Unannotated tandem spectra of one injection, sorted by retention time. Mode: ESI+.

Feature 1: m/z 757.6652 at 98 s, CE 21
        m/e  norm. int.
=======================
   625.0107         105
   503.1080         411
   490.6524         148
   429.0883         572
   425.4870         105
   415.0373         396
   359.0292         374
   355.0706         511
   341.0184         233
   323.6584         119
   299.0619         999
   285.0093         135
   281.0511         339
   239.0949         225
   232.8321         124
   225.0430         153
   221.0850         198
   149.0449         307

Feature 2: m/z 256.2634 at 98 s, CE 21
        m/e  norm. int.
=======================
   256.2635         999
   243.0158          12
   198.8622          68
   196.8652          16
   194.0092          66
   182.0058           8
   181.8457          10
   140.9034          26
   138.9066          34
   104.9970           8
    89.0910           7
    82.9449          60
    80.9478         202

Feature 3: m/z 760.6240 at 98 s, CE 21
        m/e  norm. int.
=======================
   548.6098         300
   546.6128         430
   505.1050         316
   430.0881         178
   417.0338         179
   416.0377         218
   388.0901         171
   361.0252         275
   357.0679         220
   355.0705         279
   341.0185         222
   301.0619         192
   300.0627         311
   299.0623         546
   221.0844         213
   203.0851         999
   184.0736         204
   149.0450         561

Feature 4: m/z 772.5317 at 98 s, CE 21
        m/e  norm. int.
=======================
   688.3297         139
   666.5234         999
   664.5278         479
   550.6079         143
   548.6111         298
   434.6898         170
   432.6920         246
   430.6951         267
   419.2840         130
   295.1022         275
   256.8199         143
   254.8241         189
   118.8638         114
    80.9479         238

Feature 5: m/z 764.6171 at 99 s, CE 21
        m/e  norm. int.
=======================
   580.2111         548
   550.6069         999
   548.6107         804
   529.1615         573
   355.8685         450
   177.1262         472
   126.9755         474
    94.0797         490

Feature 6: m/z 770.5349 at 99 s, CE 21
        m/e  norm. int.
=======================
   736.3550         173
   664.5283         999
   662.5315         399
   548.6122         216
   546.6134         369
   536.2794         145
   488.6573         207
   430.6950         200
   377.0944         150
   342.7874         138
   254.8242         175
   204.8394         150
   100.9327         144

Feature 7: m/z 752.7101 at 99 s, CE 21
        m/e  norm. int.
=======================
   626.5703         308
   619.1215         356
   488.7625         348
   411.1439         328
   282.1843         358
   198.8627         347
   196.8648         315
    82.9451         423
    80.9479         999
    80.0732         326

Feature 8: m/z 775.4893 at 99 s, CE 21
        m/e  norm. int.
=======================
   722.4841         999
   720.4920         166
   606.5711         110
   490.6523         194
   488.6535         315
   372.7379         199
   370.7436         190
   349.0606         102
   314.2946         109
   276.7206          95
   256.8208         291
   254.8235         215
   191.2339          90
   132.0897          97

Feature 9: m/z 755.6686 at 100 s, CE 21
        m/e  norm. int.
=======================
   649.1976         180
   488.6580         238
   446.8962         185
   380.8157         212
   338.1854         186
   290.0837         184
   203.0862         999
   176.0453         201
   125.8888         163
   104.8964         190
    82.9449         253
    80.9481         233

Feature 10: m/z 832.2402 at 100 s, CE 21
        m/e  norm. int.
=======================
   832.2394         999
   710.4498          50
   676.0559          66
   632.6800          61
   620.7073          55
   469.7491          54
   416.4905          49
   415.0357          56
   355.0699         598
   299.0616          60
   281.0512         156
   239.0939          60
   225.0435          69
   221.0843         140
   215.7683          56
   149.0449          92
    94.0739          58

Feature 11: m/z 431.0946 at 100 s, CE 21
        m/e  norm. int.
=======================
   431.0945         999
   314.7782          16
   274.0988         212
   273.0912          31
   257.0960          13
   256.8206          36
   254.8233          20
   233.9233           9
   208.9533          10
   203.0850          61
   198.8621          19
   196.8652          23
   181.0645          33
   138.9062          11
    98.9841          29
    82.9451           9
    80.9479          52

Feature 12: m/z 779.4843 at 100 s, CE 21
        m/e  norm. int.
=======================
   757.0142         105
   756.9199         136
   726.4807         999
   724.4841         301
   616.9588         135
   610.5654         111
   608.5672         129
   606.5763         152
   490.6521         227
   488.6525         219
   432.6930         235
   430.6976         231
   374.7366         238
   372.7374         225
   256.8207         443
   254.8237         347
   181.8226         122
   153.0603         132

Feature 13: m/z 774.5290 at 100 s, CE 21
        m/e  norm. int.
=======================
   668.5207         899
   666.5242         999
   550.6057         317
   438.0135         251
   434.6905         341
   432.6948         444
   430.6975         236
   256.8214         294
   254.8241         263
   133.8926         212
   102.0085         227

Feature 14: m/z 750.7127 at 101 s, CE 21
        m/e  norm. int.
=======================
   583.5551         126
   363.1500         164
   324.2495         141
   311.7740         131
   220.2139         120
   203.0854         999

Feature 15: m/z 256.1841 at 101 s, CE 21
        m/e  norm. int.
=======================
   256.1842         999
   226.9258          17
   203.0855         123
   198.8620         130
   194.0094         152
   140.9034          73
   138.9064          66
   117.1501          19
    91.0883          19
    82.9449         164
    80.9478         394
    59.9534          19

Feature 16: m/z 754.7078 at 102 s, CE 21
        m/e  norm. int.
=======================
   314.2201         165
   221.8133         183
   203.0849         999
    83.8925         159
    80.9479         397

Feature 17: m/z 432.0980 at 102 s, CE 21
        m/e  norm. int.
=======================
   432.0979         999
   407.7988          22
   365.6747          22
   275.1017         146
   274.0979          73
   256.8203          41
   248.2540          22
   205.8223          22
   198.8624          56
   140.9039          24
    99.0767          23
    99.0723          21
    98.9841          36
    96.9962          20
    90.0904          22
    82.9449          38
    80.9478          92

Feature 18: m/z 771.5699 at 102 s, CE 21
        m/e  norm. int.
=======================
   718.4931         743
   664.5226         648
   610.5623         999
   608.5649         979
   580.5695         535
   120.8897         523

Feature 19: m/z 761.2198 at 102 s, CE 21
        m/e  norm. int.
=======================
   761.2207         999
   550.3418          76
   312.8919          69
   299.0623         107
   271.1756          76
   247.9428          67
   217.2386          65
   213.8567          67
   184.0733         215
   117.9451          66
   105.8822          67
   103.9892          81
    85.0116          67

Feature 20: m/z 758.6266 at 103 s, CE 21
        m/e  norm. int.
=======================
   546.6118          87
   504.1041          92
   503.1081         349
   430.0890         225
   429.0887         548
   415.0360         517
   360.0281         129
   359.0277         596
   355.0706         426
   341.0182         302
   300.0626         119
   299.0614         999
   285.0105          92
   281.0507         531
   239.0947         145
   225.0429         255
   221.0844         316
   149.0449         314

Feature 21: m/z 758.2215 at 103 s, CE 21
        m/e  norm. int.
=======================
   758.2206         999
   546.6135          31
   503.1079         128
   429.0891         102
   415.0357         120
   359.0284         143
   355.0711         105
   344.9774          38
   341.0182          55
   299.0612         280
   285.0105          25
   281.0512         113
   239.0952          66
   225.0430          73
   221.0843          71
   167.0552          53
   149.0445          73
   136.0425          24

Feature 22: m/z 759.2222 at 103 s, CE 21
        m/e  norm. int.
=======================
   759.2220         999
   504.1082          65
   430.0904          81
   429.0881          60
   416.0363          78
   415.0371          82
   360.0271          63
   359.0282          88
   356.0705          75
   355.0692          58
   341.0173          56
   319.9592          31
   300.0620         101
   299.0614         188
   282.0513          45
   281.0516          90
   221.0844          60
   149.0449         104

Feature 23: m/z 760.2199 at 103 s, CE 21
        m/e  norm. int.
=======================
   760.2201         999
   505.1063          62
   503.1091          44
   429.0887          52
   415.0363          45
   411.1665          40
   359.0271          50
   357.0680          54
   356.0706          43
   355.0708          47
   344.9762          41
   301.0583          47
   300.0630          84
   299.0613         178
   281.0521          92
   239.0952          59
   184.0734          71
   149.0447          70

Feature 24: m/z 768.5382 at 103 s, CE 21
        m/e  norm. int.
=======================
   662.5305         999
   647.8318         249
   546.6112         390
   428.6992         272
   423.7459         272
   343.7379         247
   245.8425         266
   203.0852         481
   168.1847         286
   155.8727         250
   153.9984         224

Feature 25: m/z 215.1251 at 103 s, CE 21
        m/e  norm. int.
=======================
   215.1256         999
   203.0206          77
   201.0247          82
   187.0526          15
   185.0106          16
   183.0143          19
   169.1414          12
    87.0118          12
    74.0965          17

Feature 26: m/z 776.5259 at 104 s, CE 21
        m/e  norm. int.
=======================
   670.5146         500
   668.5223         999
   544.6173         498
   486.6574         559
   428.7012         525
   377.3904         476
   289.1666         443
   254.8244         653
    95.8840         412

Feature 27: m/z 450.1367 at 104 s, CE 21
        m/e  norm. int.
=======================
   450.1374         728
   339.0685         492
   245.0260         353
   175.1792         160
    88.0670         136
    75.0782         166
    60.0808         999
    53.0018         162

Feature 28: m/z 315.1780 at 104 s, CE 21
        m/e  norm. int.
=======================
   315.1776         999
   204.9289          44
   155.0198          38
   145.0054          39
   139.8395          41
   115.8599          36
    89.0504          45
    82.9450          55
    82.9418          39
    80.9479         111
    67.0199          36

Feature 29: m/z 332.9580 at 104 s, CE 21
        m/e  norm. int.
=======================
   332.9584         358
   309.0129          95
   294.9971          41
   291.0021         999
   290.9817          49
   276.9865         536
   272.9910          56
   260.9913          42
   258.9750          35
   246.9762          65
   202.0884          26
   189.9374          23
   160.9289          23
    88.0538          29

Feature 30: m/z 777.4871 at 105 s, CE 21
        m/e  norm. int.
=======================
   777.4883         132
   724.4833         999
   722.4860         399
   492.6502         165
   490.6518         239
   489.6898         118
   488.6560         177
   432.6926         209
   430.6971         131
   374.7361         186
   372.7397         188
   362.0516         123
   336.1683         113
   256.8207         252
   254.8235         188
   220.9252         130
   137.0407         126
   124.9567         147

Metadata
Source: Homo sapiens; human cytomegalovirus
Acquired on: Thermo Orbitrap Exploris 240
Time: 72 hours post infection
Strain: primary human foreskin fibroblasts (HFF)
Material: cultured primary fibroblast cells
Treatment: HCMV infection with vehicle (water)
Method: positive mode, reversed phase C18
Run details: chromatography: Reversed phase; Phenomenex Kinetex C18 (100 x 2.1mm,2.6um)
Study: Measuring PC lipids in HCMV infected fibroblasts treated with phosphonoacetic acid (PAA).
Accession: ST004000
